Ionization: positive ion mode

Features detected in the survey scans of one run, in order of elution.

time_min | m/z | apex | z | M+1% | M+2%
3.48 | 369.115 | 5.2e1 | - | - | -
3.49 | 128.952 | 6.5e1 | - | - | -
3.49 | 269.101 | 3.4e1 | - | - | -
3.53 | 111.021 | 4.2e1 | - | - | -
3.54 | 141.960 | 9.0e1 | 1 | 13 | -
3.54 | 130.967 | 8.5e1 | - | - | -
3.56 | 408.015 | 3.9e1 | - | - | -
3.57 | 186.957 | 6.6e1 | - | - | -
3.59 | 353.129 | 5.5e1 | - | - | -
3.62 | 277.165 | 9.8e1 | - | - | -
3.68 | 102.014 | 4.3e1 | - | - | -
3.69 | 125.023 | 6.5e1 | - | - | -
3.72 | 353.135 | 1.1e2 | - | - | -
3.72 | 207.064 | 5.5e1 | - | - | -
3.73 | 434.121 | 9.6e1 | 1 | 30 | -
3.73 | 207.068 | 5.8e1 | - | - | -
3.74 | 440.149 | 1.2e2 | - | - | -
3.74 | 489.997 | 6.2e1 | - | - | -
3.74 | 380.079 | 4.7e1 | - | - | -
3.74 | 423.138 | 3.3e1 | - | - | -
3.75 | 397.025 | 6.6e1 | - | - | -
3.75 | 419.105 | 5.9e1 | - | - | -
3.75 | 210.060 | 4.0e1 | - | - | -
3.80 | 521.204 | 3.7e1 | - | - | -
3.82 | 325.111 | 9.7e1 | - | - | -
3.82 | 373.120 | 5.6e1 | - | - | -
3.82 | 233.089 | 4.6e1 | - | - | -
3.82 | 420.164 | 3.5e1 | - | - | -
3.83 | 369.116 | 1.3e2 | - | - | -
3.83 | 673.118 | 1.2e2 | 1 | 41 | -
3.83 | 773.247 | 1.2e2 | - | - | -
3.83 | 993.270 | 1.1e2 | - | - | -
3.83 | 608.648 | 1.1e2 | 2 | 66 | -
3.83 | 378.024 | 1.1e2 | - | - | -
3.83 | 602.097 | 1.0e2 | - | - | -
3.83 | 414.083 | 1.0e2 | - | - | -
3.83 | 418.169 | 9.5e1 | - | - | -
3.83 | 797.219 | 9.5e1 | - | - | -
3.83 | 667.119 | 9.3e1 | - | - | -
3.83 | 599.158 | 6.5e1 | 2 | 38 | -
